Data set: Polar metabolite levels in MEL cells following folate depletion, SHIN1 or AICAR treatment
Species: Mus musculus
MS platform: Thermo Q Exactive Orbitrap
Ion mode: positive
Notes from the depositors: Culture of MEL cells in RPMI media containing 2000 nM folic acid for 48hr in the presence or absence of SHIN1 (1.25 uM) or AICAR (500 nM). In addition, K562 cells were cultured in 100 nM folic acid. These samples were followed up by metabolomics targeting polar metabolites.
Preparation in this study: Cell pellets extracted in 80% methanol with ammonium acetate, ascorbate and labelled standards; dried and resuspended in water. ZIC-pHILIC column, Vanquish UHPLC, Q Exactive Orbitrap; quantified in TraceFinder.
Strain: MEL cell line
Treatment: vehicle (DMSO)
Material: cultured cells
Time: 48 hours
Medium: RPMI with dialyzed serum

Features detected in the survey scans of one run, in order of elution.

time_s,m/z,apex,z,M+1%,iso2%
218,382.099,2.6e5,-,-,-
219,299.105,1.4e6,1,18,-
219,217.119,6.0e5,-,-,-
219,208.078,5.1e5,-,-,-
219,91.717,5.0e5,-,-,-
219,233.121,4.3e5,-,-,-
219,185.159,3.4e5,-,-,-
219,414.168,3.2e5,-,-,-
219,219.074,3.0e5,-,-,-
219,307.121,2.5e5,-,-,-
219,418.098,2.5e5,-,-,-
221,318.082,1.8e6,-,-,-
221,287.057,1.6e6,1,12,62
221,305.142,9.8e5,1,16,-
221,315.082,4.8e5,-,-,-
221,216.020,4.2e5,-,-,-
221,81.045,4.2e5,-,-,-
221,83.060,3.4e5,-,-,-
221,358.075,2.8e5,-,-,-
222,232.155,1.5e6,-,-,-
222,126.055,9.9e5,-,-,-
222,299.135,5.9e5,-,-,-
222,199.035,5.6e5,-,-,-
222,205.035,5.2e5,-,-,-
222,191.049,4.9e5,-,-,-
222,304.145,4.5e5,-,-,-
222,109.076,3.8e5,-,-,-
222,314.146,3.3e5,-,-,-
222,301.055,3.0e5,-,-,-
222,530.163,3.0e5,-,-,-
224,202.071,2.1e6,-,-,-
224,113.081,1.2e6,-,-,-
224,369.043,6.6e5,-,-,-
224,157.078,6.0e5,-,-,-
224,139.068,3.9e5,-,-,-
224,218.018,3.1e5,-,-,-
224,401.070,2.9e5,-,-,-
224,269.047,2.9e5,-,-,-
224,703.575,2.8e5,-,-,-
224,257.113,2.7e5,-,-,-
224,156.082,2.7e5,-,-,-
225,113.077,2.2e6,-,-,-
225,113.063,1.7e6,-,-,-
225,242.064,8.1e5,-,-,-
225,178.059,3.4e5,-,-,-
225,263.096,2.5e5,-,-,-
226,113.079,2.1e6,-,-,-
226,113.038,1.6e6,-,-,-
226,139.050,1.5e6,-,-,-
226,152.071,7.8e5,-,-,-
226,160.108,6.0e5,-,-,-
226,186.088,5.1e5,-,-,-
226,257.094,3.9e5,-,-,-
226,177.087,3.4e5,-,-,-
226,305.098,3.3e5,-,-,-
228,267.050,2.2e6,-,-,-
228,99.055,1.4e6,-,-,-
228,260.124,1.2e6,-,-,-
228,280.103,7.6e5,-,-,-
228,232.101,5.4e5,-,-,-
228,318.130,4.5e5,-,-,-
228,348.064,4.3e5,-,-,-
228,337.132,4.0e5,-,-,-
228,154.050,3.5e5,-,-,-
228,91.717,3.3e5,-,-,-
228,126.066,3.3e5,-,-,-
228,346.077,2.4e5,-,-,-
229,216.051,8.9e5,-,-,-
229,241.093,3.7e5,-,-,-
229,745.594,2.9e5,-,-,-
229,86.060,2.9e5,-,-,-
231,319.114,1.1e6,-,-,-
231,342.140,5.4e5,1,23,-
231,256.093,5.3e5,-,-,-
231,234.134,4.7e5,-,-,-
231,225.087,4.7e5,-,-,-
231,417.065,4.0e5,-,-,-
231,232.093,3.9e5,-,-,-
231,124.040,3.3e5,-,-,-
231,409.153,3.2e5,1,11,-
231,365.091,3.1e5,1,9,-
231,178.071,3.0e5,-,-,-
231,385.017,2.9e5,-,-,-
231,272.076,2.9e5,-,-,-
231,251.096,2.5e5,-,-,-
231,730.539,2.5e5,-,-,-
231,262.092,1.5e6,-,-,-
231,382.116,6.7e5,-,-,-
231,354.121,5.8e5,-,-,-
232,144.085,2.1e6,-,-,-
232,219.086,1.6e6,-,-,-
232,375.121,1.3e6,1,15,-
232,174.076,1.1e6,-,-,-
232,118.050,9.8e5,-,-,-
232,412.109,9.1e5,1,25,4
232,214.071,8.8e5,-,-,-
232,241.082,8.6e5,-,-,-
232,271.075,4.6e5,-,-,-
232,202.082,4.4e5,-,-,-
232,113.024,4.2e5,-,-,-
232,229.155,3.8e5,-,-,-
232,374.124,3.3e5,-,-,-
232,217.168,3.1e5,-,-,-
232,244.082,2.8e5,-,-,-
232,275.124,2.5e5,-,-,-
234,228.062,1.6e6,-,-,-
234,303.083,7.6e5,-,-,-
234,145.061,7.1e5,-,-,-
234,814.633,4.2e5,-,-,-
234,526.141,3.5e5,1,10,-
234,242.082,3.2e5,-,-,-
234,228.098,3.0e5,-,-,-
234,186.040,2.9e5,-,-,-
234,207.098,2.8e5,-,-,-
234,146.981,2.6e5,-,-,-
234,476.104,2.6e5,-,-,-
234,261.072,2.4e5,-,-,-
235,321.056,2.2e6,-,-,-
235,203.067,1.9e6,-,-,-
235,197.056,1.3e6,-,-,-
235,218.080,1.3e6,-,-,-
235,186.076,1.2e6,-,-,-
235,180.078,1.1e6,-,-,-
235,167.045,8.7e5,-,-,-
235,200.103,8.4e5,-,-,-
235,441.144,7.0e5,1,17,-
235,279.159,4.9e5,-,-,-
235,255.038,4.5e5,-,-,-
235,237.048,4.3e5,-,-,-
235,313.103,4.1e5,-,-,-
235,121.040,3.4e5,-,-,-
235,209.103,2.7e5,-,-,-
235,91.717,2.5e5,-,-,-
236,320.060,5.5e5,-,-,-
236,229.118,3.0e5,-,-,-
236,126.074,2.6e5,-,-,-
238,404.147,1.6e6,1,15,-
238,184.072,6.0e5,-,-,-
238,338.125,4.7e5,-,-,-
238,116.034,4.1e5,-,-,-
238,211.072,3.9e5,-,-,-
238,213.051,3.9e5,-,-,-
238,332.096,3.2e5,-,-,-
238,104.107,3.0e5,-,-,-
239,215.067,1.9e6,-,-,-
239,238.092,1.8e6,1,10,-
239,343.114,7.0e5,-,-,-
239,230.066,5.7e5,-,-,-
239,394.146,5.6e5,-,-,-
239,180.074,5.5e5,-,-,-
239,220.045,5.2e5,-,-,-
239,144.982,5.0e5,-,-,-
239,266.103,3.0e5,-,-,-
239,204.051,2.7e5,-,-,-
239,140.046,2.7e5,-,-,-
239,324.093,2.5e5,-,-,-
241,187.035,4.8e5,-,-,-
241,173.056,4.4e5,-,-,-
241,272.096,4.3e5,-,-,-
241,403.151,3.9e5,-,-,-
241,202.035,3.1e5,-,-,-
241,256.129,3.1e5,-,-,-
241,292.103,2.9e5,-,-,-
241,146.045,2.7e5,-,-,-
241,375.104,2.6e5,-,-,-
241,359.038,2.6e5,-,-,-
241,258.080,2.5e5,-,-,-
241,286.104,2.4e5,-,-,-
242,213.087,1.9e6,-,-,-
242,158.191,1.2e6,-,-,-
242,189.087,1.2e6,-,-,-
242,180.094,1.1e6,-,-,-
242,227.103,8.9e5,-,-,-
242,180.075,7.8e5,-,-,-
242,231.061,5.3e5,-,-,-
242,706.539,3.7e5,-,-,-
242,409.127,3.7e5,-,-,-
242,169.097,3.3e5,-,-,-
242,266.025,3.1e5,-,-,-
242,233.077,2.9e5,-,-,-
242,302.135,2.8e5,-,-,-
242,352.088,2.7e5,-,-,-
244,180.078,2.2e6,-,-,-
244,153.066,1.5e6,-,-,-
244,219.114,1.1e6,-,-,-
244,180.022,6.6e5,-,-,-
244,83.060,4.5e5,-,-,-
244,205.087,4.2e5,-,-,-
244,198.088,4.1e5,-,-,-
244,128.107,3.9e5,-,-,-
244,330.082,3.9e5,-,-,-
244,74.060,3.5e5,-,-,-
244,311.117,3.3e5,-,-,-
244,246.061,3.0e5,-,-,-
244,811.670,2.7e5,-,-,-
244,214.083,2.7e5,-,-,-
244,251.096,2.5e5,-,-,-
245,190.071,9.6e5,-,-,-
245,180.098,9.4e5,-,-,-
245,139.087,4.1e5,-,-,-
